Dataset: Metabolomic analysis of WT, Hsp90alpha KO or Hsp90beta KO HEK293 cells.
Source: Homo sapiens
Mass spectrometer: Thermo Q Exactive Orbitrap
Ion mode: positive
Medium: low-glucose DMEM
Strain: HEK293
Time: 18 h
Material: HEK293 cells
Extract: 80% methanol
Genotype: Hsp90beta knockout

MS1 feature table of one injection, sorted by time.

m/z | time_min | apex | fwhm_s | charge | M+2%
148.097 | 7.77 | 2.2e5 | 22 | 1 | -
138.013 | 7.77 | 6.7e4 | 15 | - | -
292.992 | 7.77 | 6.4e4 | 14 | - | -
179.994 | 7.77 | 5.4e4 | 23 | - | -
255.025 | 7.77 | 4.9e4 | 15 | - | -
180.978 | 7.77 | 4.8e4 | 28 | - | -
195.011 | 7.77 | 3.5e4 | 15 | - | -
236.038 | 7.79 | 1.8e5 | 15 | 1 | -
135.003 | 7.79 | 1.4e5 | 15 | - | -
277.014 | 7.79 | 6.5e4 | 14 | - | -
307.025 | 7.79 | 2.7e4 | 13 | - | -
128.953 | 7.82 | 2.0e5 | 18 | - | -
252.015 | 7.82 | 9.9e4 | 14 | - | -
144.102 | 7.82 | 7.6e4 | 17 | - | -
280.024 | 7.82 | 3.4e4 | 14 | - | -
201.123 | 7.82 | 3.1e4 | 46 | - | -
184.003 | 7.82 | 2.9e4 | 24 | - | -
158.165 | 7.82 | 2.6e4 | 62 | - | -
310.035 | 7.82 | 2.5e4 | 10 | - | -
224.128 | 7.84 | 1.2e5 | 14 | 1 | -
239.048 | 7.84 | 8.6e4 | 14 | - | -
164.930 | 7.84 | 3.5e4 | 26 | - | -
296.002 | 7.84 | 2.8e4 | 13 | - | -
209.052 | 7.86 | 3.6e4 | 19 | - | -
102.131 | 7.86 | 2.7e4 | 10 | - | -
197.960 | 7.86 | 2.5e4 | 19 | - | -
223.008 | 7.88 | 3.3e4 | 23 | - | -
182.025 | 7.88 | 2.6e4 | 54 | - | -
158.012 | 7.88 | 2.6e4 | 46 | - | -
187.108 | 7.90 | 2.5e5 | 15 | 1 | -
217.118 | 7.90 | 1.1e5 | 19 | - | -
225.029 | 7.90 | 8.2e4 | 22 | - | -
304.061 | 7.90 | 4.4e4 | 9 | - | -
168.052 | 7.90 | 2.7e4 | 72 | - | -
263.085 | 7.92 | 2.1e5 | 9 | 1 | 16
228.098 | 7.92 | 9.2e4 | 10 | - | -
194.117 | 7.92 | 8.0e4 | 172 | - | -
320.039 | 7.92 | 5.1e4 | 9 | - | -
377.096 | 7.92 | 2.9e4 | 5 | - | -
216.123 | 7.92 | 2.7e4 | 22 | - | -
238.036 | 7.92 | 2.5e4 | 19 | - | -
157.061 | 7.92 | 2.3e4 | 13 | - | -
279.063 | 7.94 | 1.6e5 | 10 | - | -
244.079 | 7.94 | 5.6e4 | 16 | - | -
320.143 | 7.94 | 5.3e4 | 6 | - | -
192.024 | 7.94 | 4.2e4 | 10 | - | -
361.119 | 7.94 | 3.8e4 | 6 | - | -
244.053 | 7.94 | 2.8e4 | 6 | - | -
418.177 | 7.94 | 2.6e4 | 5 | - | -
295.036 | 7.94 | 2.6e4 | 8 | - | -
102.124 | 7.94 | 2.3e4 | 10 | - | -
162.050 | 7.96 | 2.3e5 | 10 | - | -
314.138 | 7.96 | 2.0e5 | 9 | - | -
119.080 | 7.96 | 9.8e4 | 5 | - | -
374.213 | 7.96 | 8.2e4 | 6 | - | -
336.120 | 7.96 | 8.2e4 | 7 | - | -
158.081 | 7.96 | 4.6e4 | 15 | - | -
396.195 | 7.96 | 4.5e4 | 6 | - | -
153.066 | 7.96 | 4.2e4 | 75 | - | -
240.109 | 7.96 | 4.1e4 | 15 | - | -
200.076 | 7.96 | 4.0e4 | 9 | - | -
416.161 | 7.96 | 3.9e4 | 5 | - | -
260.098 | 7.96 | 3.3e4 | 11 | - | -
238.086 | 7.96 | 3.2e4 | 10 | - | -
339.137 | 7.96 | 2.9e4 | 9 | - | -
216.054 | 7.96 | 2.6e4 | 7 | - | -
318.128 | 7.96 | 2.6e4 | 10 | - | -
432.138 | 7.96 | 2.5e4 | 6 | - | -
257.080 | 7.98 | 2.1e5 | 11 | - | -
394.179 | 7.98 | 1.1e5 | 7 | - | -
317.155 | 7.98 | 1.1e5 | 7 | 1 | 15
333.133 | 7.98 | 8.4e4 | 6 | - | -
334.104 | 7.98 | 7.1e4 | 12 | - | -
298.161 | 7.98 | 6.3e4 | 7 | - | -
262.091 | 7.98 | 5.8e4 | 12 | - | -
353.099 | 7.98 | 5.2e4 | 9 | - | -
410.157 | 7.98 | 4.9e4 | 6 | - | -
337.122 | 7.98 | 4.8e4 | 12 | - | -
258.039 | 7.98 | 4.4e4 | 13 | - | -
414.145 | 7.98 | 3.0e4 | 5 | - | -
299.095 | 7.98 | 2.7e4 | 6 | - | -
293.020 | 7.98 | 2.4e4 | 6 | - | -
388.175 | 8.00 | 6.9e4 | 9 | - | -
86.063 | 8.00 | 3.4e4 | 6 | - | -
372.197 | 8.03 | 2.2e5 | 10 | 1 | 11
116.065 | 8.03 | 2.2e5 | 21 | 1 | -
116.064 | 8.03 | 2.1e5 | 5 | - | -
392.164 | 8.03 | 1.4e5 | 7 | 1 | -
331.117 | 8.03 | 1.1e5 | 12 | - | -
296.145 | 8.03 | 8.4e4 | 10 | - | -
408.141 | 8.03 | 8.1e4 | 12 | - | -
155.557 | 8.03 | 6.5e4 | 7 | - | -
112.191 | 8.03 | 6.5e4 | 5 | - | -
120.154 | 8.03 | 5.9e4 | 9 | - | -
271.096 | 8.03 | 5.7e4 | 9 | - | -
267.058 | 8.03 | 3.4e4 | 14 | - | -
150.091 | 8.03 | 3.3e4 | 13 | - | -
386.160 | 8.05 | 2.9e5 | 10 | 1 | -
370.182 | 8.05 | 2.9e5 | 11 | 1 | 12
159.113 | 8.05 | 2.1e5 | 17 | - | -
315.140 | 8.05 | 1.4e5 | 11 | - | -
116.060 | 8.05 | 8.0e4 | 13 | - | -
175.119 | 8.05 | 5.4e4 | 12 | - | -
86.062 | 8.05 | 5.1e4 | 6 | - | -
314.128 | 8.05 | 4.3e4 | 12 | - | -
75.100 | 8.05 | 4.1e4 | 57 | - | -
414.185 | 8.05 | 3.7e4 | 13 | - | -
428.107 | 8.05 | 3.3e4 | 7 | - | -
185.165 | 8.05 | 3.3e4 | 61 | - | -
156.102 | 8.07 | 2.0e5 | 17 | - | -
189.097 | 8.07 | 1.2e5 | 18 | - | -
332.076 | 8.07 | 7.9e4 | 12 | - | -
161.038 | 8.07 | 6.4e4 | 17 | - | -
297.079 | 8.07 | 6.3e4 | 11 | - | -
187.090 | 8.07 | 5.4e4 | 5 | - | -
521.189 | 8.07 | 4.8e4 | 7 | - | -
96.081 | 8.07 | 4.6e4 | 14 | - | -
161.698 | 8.07 | 4.5e4 | 5 | - | -
122.277 | 8.07 | 4.0e4 | 12 | - | -
527.194 | 8.07 | 3.4e4 | 6 | - | -
390.148 | 8.09 | 2.3e5 | 11 | 1 | -
114.106 | 8.09 | 2.0e5 | 11 | - | -
327.158 | 8.09 | 1.7e5 | 17 | - | -
87.346 | 8.09 | 1.6e5 | 10 | - | -
505.211 | 8.09 | 9.4e4 | 9 | 1 | -
318.623 | 8.09 | 9.0e4 | 9 | 2 | -
274.059 | 8.09 | 6.1e4 | 12 | - | -
614.270 | 8.09 | 4.8e4 | 5 | - | -
306.080 | 8.09 | 3.8e4 | 12 | - | -
483.229 | 8.11 | 2.0e5 | 9 | 1 | -
120.084 | 8.11 | 1.9e5 | 15 | 1 | -
499.207 | 8.11 | 1.6e5 | 7 | 1 | -
406.125 | 8.11 | 1.5e5 | 10 | - | -
154.026 | 8.11 | 1.3e5 | 12 | - | -
269.080 | 8.11 | 9.4e4 | 9 | - | -
87.349 | 8.11 | 9.1e4 | 10 | - | -
250.107 | 8.11 | 8.5e4 | 7 | - | -
294.129 | 8.11 | 8.4e4 | 11 | - | -
562.202 | 8.11 | 7.4e4 | 7 | - | -
412.130 | 8.11 | 6.2e4 | 10 | - | -
535.184 | 8.11 | 6.2e4 | 9 | - | -
428.187 | 8.11 | 5.6e4 | 10 | - | -
114.114 | 8.11 | 5.3e4 | 11 | - | -
258.082 | 8.11 | 5.2e4 | 11 | - | -
245.012 | 8.11 | 4.2e4 | 11 | - | -
151.086 | 8.11 | 4.2e4 | 134 | - | -
193.579 | 8.11 | 3.8e4 | 7 | - | -
231.134 | 8.13 | 2.9e5 | 11 | 1 | -
160.097 | 8.13 | 2.4e5 | 16 | 1 | -
192.074 | 8.13 | 2.0e5 | 12 | - | -
313.124 | 8.13 | 1.8e5 | 12 | - | -
87.347 | 8.13 | 1.6e5 | 5 | - | -
329.101 | 8.13 | 1.4e5 | 11 | - | -
72.072 | 8.13 | 1.1e5 | 13 | - | -
198.061 | 8.13 | 1.0e5 | 17 | - | -
186.087 | 8.13 | 1.0e5 | 17 | - | -
264.149 | 8.13 | 9.3e4 | 32 | - | -
115.080 | 8.13 | 7.5e4 | 11 | - | -
307.638 | 8.13 | 7.0e4 | 6 | - | -
231.759 | 8.13 | 6.5e4 | 9 | - | -
123.100 | 8.13 | 5.7e4 | 114 | - | -
598.292 | 8.13 | 5.5e4 | 7 | - | -
275.097 | 8.13 | 5.2e4 | 11 | - | -
332.089 | 8.13 | 5.0e4 | 11 | - | -
237.476 | 8.13 | 5.0e4 | 9 | - | -
148.993 | 8.13 | 4.9e4 | 31 | - | -
110.060 | 8.13 | 4.8e4 | 146 | - | -
335.106 | 8.13 | 4.4e4 | 10 | - | -
447.139 | 8.13 | 4.2e4 | 6 | - | -
234.597 | 8.13 | 3.9e4 | 7 | - | -
367.057 | 8.13 | 3.9e4 | 5 | - | -
264.143 | 8.13 | 3.6e4 | 11 | - | -
441.205 | 8.13 | 3.4e4 | 11 | - | -
214.038 | 8.15 | 1.9e5 | 16 | - | -
107.967 | 8.15 | 1.2e5 | 17 | - | -
277.047 | 8.15 | 8.7e4 | 16 | - | -
152.070 | 8.15 | 6.5e4 | 26 | - | -
198.087 | 8.15 | 6.3e4 | 20 | - | -
351.082 | 8.15 | 6.2e4 | 11 | - | -
261.069 | 8.15 | 6.2e4 | 18 | - | -
71.381 | 8.15 | 4.2e4 | 9 | - | -
172.133 | 8.15 | 3.8e4 | 25 | - | -
87.345 | 8.17 | 1.4e5 | 6 | - | -
203.139 | 8.17 | 1.3e5 | 14 | - | -
219.097 | 8.17 | 1.2e5 | 17 | - | -
628.249 | 8.17 | 8.5e4 | 6 | - | -
426.109 | 8.17 | 8.0e4 | 10 | 1 | -
87.342 | 8.17 | 7.3e4 | 12 | - | -
188.094 | 8.17 | 4.7e4 | 18 | - | -
201.061 | 8.17 | 4.1e4 | 17 | - | -
226.246 | 8.17 | 2.4e4 | 6 | - | -
146.165 | 8.19 | 1.3e5 | 41 | - | -
513.186 | 8.19 | 1.2e5 | 7 | 1 | -
420.104 | 8.19 | 1.2e5 | 9 | - | -
497.208 | 8.19 | 1.2e5 | 7 | 1 | -
116.057 | 8.19 | 1.0e5 | 10 | - | -
404.140 | 8.19 | 9.6e4 | 7 | - | -
143.081 | 8.19 | 9.0e4 | 50 | - | -
133.076 | 8.19 | 6.1e4 | 16 | - | -
612.272 | 8.19 | 5.6e4 | 6 | - | -
